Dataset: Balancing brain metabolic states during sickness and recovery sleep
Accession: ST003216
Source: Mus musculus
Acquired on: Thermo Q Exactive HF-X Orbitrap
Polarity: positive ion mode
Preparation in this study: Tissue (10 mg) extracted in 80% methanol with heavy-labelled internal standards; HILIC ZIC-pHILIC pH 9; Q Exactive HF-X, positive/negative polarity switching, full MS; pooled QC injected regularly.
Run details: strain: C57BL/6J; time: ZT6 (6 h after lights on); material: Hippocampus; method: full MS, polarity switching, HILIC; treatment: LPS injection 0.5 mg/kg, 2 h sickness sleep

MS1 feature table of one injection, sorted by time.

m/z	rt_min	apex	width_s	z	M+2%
183.102	2.99	4.2e5	26	-	-
119.090	2.99	4.0e5	16	-	-
274.092	2.99	3.3e5	3	-	-
380.255	3.01	1.3e6	6	1	-
260.185	3.01	5.9e5	6	-	-
264.268	3.01	4.7e5	4	-	-
134.081	3.01	4.3e5	4	-	-
212.089	3.01	3.9e5	4	-	-
90.055	3.01	3.7e5	16	-	-
163.075	3.01	3.2e5	187	-	-
284.285	3.01	3.2e5	28	-	-
376.342	3.03	1.5e6	29	1	-
196.118	3.03	1.4e6	7	-	-
250.093	3.03	1.3e6	6	-	-
132.065	3.03	9.9e5	11	-	-
191.048	3.03	7.9e5	11	-	-
179.091	3.03	3.9e5	6	-	-
206.175	3.03	3.4e5	12	-	-
356.287	3.03	2.8e5	84	-	-
313.273	3.03	2.8e5	31	-	-
256.263	3.05	2.7e6	30	1	-
359.315	3.05	1.6e6	28	1	-
341.305	3.05	1.5e6	30	1	-
240.071	3.05	3.7e5	16	-	-
301.321	3.05	2.8e5	26	-	-
212.089	3.07	3.7e5	16	-	-
716.474	3.07	3.7e5	24	-	-
784.576	3.07	2.6e5	22	-	-
209.128	3.09	8.8e5	10	-	-
647.458	3.09	3.5e5	166	-	-
155.107	3.09	3.1e5	86	-	-
85.076	3.10	8.9e5	4	-	-
71.073	3.10	2.9e5	29	-	-
732.608	3.10	2.9e5	33	-	-
284.303	3.10	2.9e5	16	-	-
220.123	3.10	2.7e5	10	-	-
194.085	3.12	4.9e6	19	-	-
102.055	3.12	3.3e5	19	-	-
242.100	3.14	6.1e5	16	-	-
184.097	3.16	7.8e5	19	-	-
85.076	3.18	1.4e6	4	-	-
267.268	3.18	3.1e5	30	-	-
381.297	3.18	3.0e5	30	-	-
284.304	3.18	2.7e5	20	-	-
202.108	3.20	1.5e6	19	-	-
126.022	3.20	3.7e5	15	-	-
73.076	3.22	3.7e6	3	-	-
101.071	3.22	3.1e6	4	-	-
140.082	3.22	3.1e6	3	-	-
112.087	3.22	2.8e6	3	-	-
84.056	3.22	2.2e6	3	-	-
113.071	3.22	2.1e6	4	-	-
122.081	3.22	1.5e6	61	-	-
110.071	3.22	1.5e6	6	-	-
137.082	3.22	1.4e6	6	-	-
97.076	3.22	1.4e6	4	-	-
122.071	3.22	1.3e6	4	-	-
87.055	3.22	1.1e6	6	-	-
125.082	3.22	8.8e5	7	-	-
95.060	3.22	8.1e5	4	-	-
126.066	3.22	7.5e5	6	-	-
117.066	3.22	7.1e5	12	-	-
89.071	3.22	6.6e5	4	-	-
145.097	3.22	5.2e5	6	-	-
102.066	3.22	4.3e5	4	-	-
184.108	3.22	3.9e5	4	-	-
100.039	3.22	2.7e5	10	-	-
168.032	3.24	3.6e5	16	-	-
787.603	3.24	2.9e5	26	-	-
326.324	3.24	2.6e5	27	-	-
337.149	3.27	4.0e6	10	1	-
212.070	3.27	3.8e5	56	-	-
377.141	3.27	3.0e5	10	-	-
284.287	3.27	2.7e5	15	-	-
355.159	3.29	3.0e6	10	1	-
219.086	3.29	1.7e6	10	-	-
372.186	3.29	7.4e5	10	1	-
140.082	3.31	5.1e6	4	-	-
112.087	3.31	5.0e6	4	-	-
110.071	3.31	4.5e6	4	-	-
122.071	3.31	4.4e6	4	-	-
137.082	3.31	4.0e6	6	-	-
101.071	3.31	3.2e6	4	-	-
97.076	3.31	2.8e6	6	-	-
113.071	3.31	2.7e6	4	-	-
151.097	3.31	2.1e6	4	-	-
84.056	3.31	2.0e6	4	-	-
125.082	3.31	1.8e6	4	-	-
126.066	3.31	1.7e6	4	-	-
138.066	3.31	1.7e6	7	-	-
95.060	3.31	1.5e6	4	-	-
164.093	3.31	1.5e6	8	-	-
85.076	3.31	1.2e6	8	-	-
176.093	3.31	1.2e6	6	-	-
206.103	3.31	1.0e6	4	-	-
148.087	3.31	9.8e5	7	-	-
195.088	3.31	9.6e5	21	-	-
127.087	3.31	9.2e5	4	-	-
232.119	3.31	8.2e5	9	-	-
171.076	3.31	8.2e5	18	-	-
